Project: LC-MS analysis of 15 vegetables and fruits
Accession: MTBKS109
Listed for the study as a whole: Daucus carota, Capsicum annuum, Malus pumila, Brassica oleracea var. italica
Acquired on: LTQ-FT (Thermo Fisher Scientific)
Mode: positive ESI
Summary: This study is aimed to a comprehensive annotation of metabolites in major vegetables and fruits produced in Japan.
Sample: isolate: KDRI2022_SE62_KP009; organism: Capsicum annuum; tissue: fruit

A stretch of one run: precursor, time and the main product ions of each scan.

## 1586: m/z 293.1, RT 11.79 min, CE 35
130.0 ... 176
131.1 ... 67
146.9 ... 1000
148.0 ... 907
204.9 ... 45
232.2 ... 74
276.1 ... 139
285.1 ... 41

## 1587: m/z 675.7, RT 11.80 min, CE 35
357.1 ... 304
358.3 ... 281
381.3 ... 557
414.7 ... 384
492.2 ... 278
504.4 ... 652
513.0 ... 365
530.2 ... 426
544.3 ... 235
577.0 ... 1000
640.5 ... 636
657.4 ... 295
658.6 ... 640
659.7 ... 537

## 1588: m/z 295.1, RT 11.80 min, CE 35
259.0 ... 212
277.0 ... 1000

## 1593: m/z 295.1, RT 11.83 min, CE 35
259.0 ... 211
277.0 ... 1000

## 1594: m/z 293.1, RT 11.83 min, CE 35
130.0 ... 140
131.0 ... 46
147.0 ... 1000
148.0 ... 881
189.1 ... 44
232.1 ... 111
236.2 ... 38
257.9 ... 65
276.1 ... 131
277.1 ... 34

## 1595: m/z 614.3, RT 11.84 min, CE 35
209.0 ... 1000
305.5 ... 412
307.4 ... 638
309.6 ... 330
328.4 ... 263
364.3 ... 546
431.6 ... 837
467.3 ... 226
468.2 ... 946
483.0 ... 334
516.2 ... 137

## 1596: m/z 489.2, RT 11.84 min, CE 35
147.0 ... 988
183.9 ... 1000
211.0 ... 269
303.1 ... 253
306.5 ... 184
342.4 ... 155
360.3 ... 497
361.0 ... 165
426.4 ... 235
429.6 ... 249
444.5 ... 316
470.7 ... 802
471.6 ... 844
472.4 ... 563

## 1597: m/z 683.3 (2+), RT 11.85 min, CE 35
279.2 ... 495
313.0 ... 807
379.1 ... 222
404.6 ... 286
419.9 ... 219
519.0 ... 615
536.8 ... 378
581.3 ... 241
584.8 ... 797
587.4 ... 253
618.2 ... 308
646.5 ... 378
664.4 ... 410
665.2 ... 1000

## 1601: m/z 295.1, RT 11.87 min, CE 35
259.0 ... 226
277.0 ... 1000

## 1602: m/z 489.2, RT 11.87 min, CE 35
147.0 ... 1000
184.1 ... 266
232.1 ... 119
303.1 ... 142
342.6 ... 347
343.2 ... 490
353.2 ... 114
360.2 ... 207
368.6 ... 116
454.4 ... 227
463.3 ... 138
470.2 ... 507
471.1 ... 736
472.3 ... 599

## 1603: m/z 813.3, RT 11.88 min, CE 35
659.4 ... 1000
666.2 ... 623

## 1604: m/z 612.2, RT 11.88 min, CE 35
190.9 ... 236
293.1 ... 112
305.1 ... 361
356.0 ... 205
446.8 ... 325
466.3 ... 471
492.8 ... 159
507.2 ... 306
508.5 ... 237
593.0 ... 223
594.0 ... 1000
595.3 ... 438
